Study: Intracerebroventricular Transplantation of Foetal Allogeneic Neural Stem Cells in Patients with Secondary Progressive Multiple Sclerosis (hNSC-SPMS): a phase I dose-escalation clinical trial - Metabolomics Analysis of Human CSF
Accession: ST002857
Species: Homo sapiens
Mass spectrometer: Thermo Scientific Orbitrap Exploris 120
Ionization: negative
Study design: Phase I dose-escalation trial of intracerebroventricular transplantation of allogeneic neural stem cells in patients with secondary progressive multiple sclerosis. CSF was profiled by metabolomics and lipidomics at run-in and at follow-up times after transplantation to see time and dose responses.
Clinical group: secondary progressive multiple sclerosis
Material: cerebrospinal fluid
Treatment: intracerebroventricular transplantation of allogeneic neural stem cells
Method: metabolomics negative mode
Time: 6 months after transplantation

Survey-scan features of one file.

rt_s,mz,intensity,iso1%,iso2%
174,627.5206,6.9e5,-,-
174,427.2003,2.4e5,-,-
174,641.5723,1.7e5,-,-
174,129.0557,1.4e5,-,-
174,612.3863,1.4e5,-,-
174,479.3378,1.3e5,-,-
174,669.1207,1.3e5,-,-
175,473.3850,1.0e6,34,-
175,533.3519,7.4e5,-,-
175,585.5104,4.3e5,-,-
175,803.6622,3.6e5,72,-
175,846.6205,2.8e5,-,-
175,227.2017,1.9e5,-,-
175,171.1027,1.1e5,-,-
175,613.5411,5.0e5,-,-
175,593.3733,4.5e5,40,-
175,407.2657,4.4e5,-,-
175,617.4821,3.7e5,39,-
175,537.0777,3.7e5,25,-
175,897.1532,3.7e5,-,-
175,465.3071,3.5e5,-,-
175,149.0608,2.4e5,-,-
175,956.1208,1.6e5,-,-
175,159.0663,1.4e5,-,-
175,701.5398,1.3e5,-,-
175,653.0889,8.8e4,-,-
175,536.4066,7.9e4,-,-
175,151.0064,6.3e4,-,-
175,609.5097,4.6e5,41,-
175,431.0327,2.8e5,30,-
175,953.1224,2.1e5,-,-
175,614.0763,2.1e5,-,-
175,535.3489,1.1e5,-,-
175,654.4619,9.7e4,-,-
175,112.9993,8.7e4,-,-
175,371.0659,1.2e6,31,17
175,325.1844,1.0e6,-,-
175,748.1466,9.9e5,-,-
175,239.0774,9.0e5,-,-
175,749.1478,7.7e5,61,25
175,445.2392,4.0e5,-,-
175,136.8630,3.0e5,-,-
175,677.5496,2.8e5,-,-
175,172.9579,2.4e5,-,-
175,312.1721,2.2e5,-,-
175,180.0336,2.0e5,-,-
175,956.1513,2.0e5,-,-
175,293.1793,1.9e5,-,-
175,323.2205,1.7e5,-,-
175,647.1096,1.7e5,-,-
175,739.1028,1.6e5,-,-
175,871.1839,1.5e5,-,-
175,663.1045,1.4e5,-,-
175,419.1514,1.4e5,-,-
175,958.1506,1.4e5,-,-
175,340.2034,1.2e5,-,-
175,902.5220,1.2e5,68,-
175,576.1066,1.2e5,-,-
175,526.1087,1.2e5,-,-
175,240.0771,1.1e5,-,-
175,285.0831,9.7e4,-,-
175,313.1646,9.3e4,-,-
175,424.0737,9.1e4,-,-
175,134.0472,8.1e4,-,-
175,821.5662,7.8e4,-,-
176,572.1118,8.9e5,-,-
176,931.1307,6.4e5,53,-
176,929.1328,5.4e5,66,-
176,587.3393,5.2e5,50,57
176,574.1086,5.2e5,-,-
176,746.1377,3.5e5,-,-
176,389.0767,3.3e5,23,-
176,868.1871,3.2e5,-,-
176,99.9257,2.8e5,-,-
176,572.5153,2.6e5,-,-
176,501.0860,2.5e5,33,-
176,954.1233,2.1e5,74,-
176,444.2450,2.0e5,-,-
176,881.0829,1.5e5,-,-
176,277.1844,1.4e5,-,-
176,337.2054,1.4e5,-,-
176,597.5103,1.3e5,-,-
176,470.2610,1.3e5,-,-
176,797.1256,1.2e5,-,-
176,917.0593,1.1e5,-,-
176,135.9451,1.1e5,-,-
176,317.0724,1.1e5,-,-
176,112.9550,8.5e4,-,-
176,393.2588,7.7e4,-,-
176,421.1484,7.6e4,-,-
176,224.8035,7.5e4,-,-
176,157.0871,7.3e4,-,-
176,316.0795,7.2e4,-,-
176,275.0544,3.8e5,-,-
176,418.3255,9.8e4,-,-
176,137.8919,7.5e4,-,-
176,417.3406,3.6e5,-,-
176,838.1609,2.3e5,78,-
176,327.2542,1.3e5,-,-
176,883.0810,1.1e5,-,-
176,329.2882,9.3e4,-,-
176,372.2940,7.3e4,-,-
177,141.0169,1.1e6,7,-
177,685.1155,1.1e6,59,41
177,136.8917,5.8e5,-,-
177,267.2329,4.3e5,-,-
177,423.0740,2.4e5,-,-
177,392.3094,1.9e5,-,-
177,505.0514,9.9e4,-,-
177,92.9280,9.1e4,-,-
177,194.9058,7.2e4,-,-
177,793.5804,6.3e4,-,-
177,811.1421,7.4e5,60,78
177,83.0251,2.3e5,-,-
177,161.0456,1.7e5,-,-
177,933.1291,1.6e5,-,-
177,266.1514,9.1e4,-,-
177,510.1187,7.0e4,-,-
177,857.0930,6.4e5,75,86
177,595.1022,4.2e5,44,41
177,655.1227,1.7e5,-,-
177,93.0206,1.2e5,-,-
177,523.0622,1.1e5,-,-
177,372.1199,8.4e4,-,-
177,134.8648,6.9e5,-,-
177,376.2974,6.5e5,-,-
177,747.1912,5.2e5,-,-
177,821.1165,5.1e5,55,51
177,731.0665,4.5e5,61,44
177,884.1119,1.8e5,84,70
177,631.0788,1.5e5,-,-
177,723.1075,1.2e5,-,-
177,818.5914,1.2e5,-,-
177,160.9373,1.0e5,-,-
177,115.0037,9.7e4,-,-
177,726.1047,9.5e4,-,-
177,655.0681,9.1e4,-,-
177,525.2012,8.0e4,-,-
177,291.2001,7.8e4,-,-
177,656.0693,6.8e4,-,-
178,475.1317,1.4e6,28,21
178,511.1083,6.7e5,36,56
178,535.1529,5.3e5,33,-
178,726.1782,1.9e5,-,-
178,728.1771,8.6e4,-,-
178,225.0077,8.5e4,-,-
178,147.0187,7.1e4,-,-
178,732.1757,3.8e5,-,-
178,639.1280,9.0e4,-,-
178,127.0013,2.0e5,-,-
178,598.1165,1.7e5,-,-
178,94.9808,1.6e5,-,-
178,312.0986,9.1e4,-,-
178,115.0401,8.9e4,-,-
178,126.9359,7.3e4,-,-
178,749.1661,6.2e5,38,-
179,653.1435,1.9e5,55,44
179,748.1905,1.5e5,-,-
179,733.1752,1.5e5,-,-
179,82.9542,1.3e5,-,-
179,447.0815,9.0e4,-,-
179,157.1234,8.2e4,-,-
179,313.1646,6.7e4,-,-
179,373.0452,1.3e6,26,20
179,445.0846,3.3e5,-,-
179,519.1037,1.0e5,-,-
179,587.1066,8.5e4,-,-
179,391.0728,6.9e4,-,-
179,371.0659,9.5e5,22,18
179,721.1285,8.0e5,49,67
179,801.1079,4.1e5,74,-
179,748.1462,3.0e5,-,-
179,750.1450,1.5e5,-,-
179,167.0202,1.1e5,-,-
179,448.0637,1.1e5,-,-
179,463.0958,9.0e4,-,-
179,709.0743,8.5e4,-,-
179,803.0863,8.3e4,-,-
179,731.1561,8.0e4,-,-
179,387.0973,7.1e4,-,-
179,71.0139,6.9e4,-,-
179,872.1439,6.7e4,-,-
179,810.1643,6.6e4,-,-
179,391.2621,5.3e5,25,33
179,209.0127,2.1e5,-,-
179,125.9003,1.8e5,-,-
179,431.0690,1.1e5,-,-
179,507.0853,1.0e5,-,-
179,174.8872,1.0e5,-,-
179,774.2053,8.9e4,71,-
180,136.8632,3.3e5,-,-
180,401.2907,2.0e5,-,-
180,93.0206,1.3e5,-,-
180,825.1966,6.9e4,-,-
180,343.1709,6.6e4,-,-
180,415.3065,1.4e6,26,4
180,267.2330,5.8e5,21,-
180,425.0710,1.3e5,-,-
180,341.1966,7.6e4,-,-
180,869.1647,7.5e4,-,-
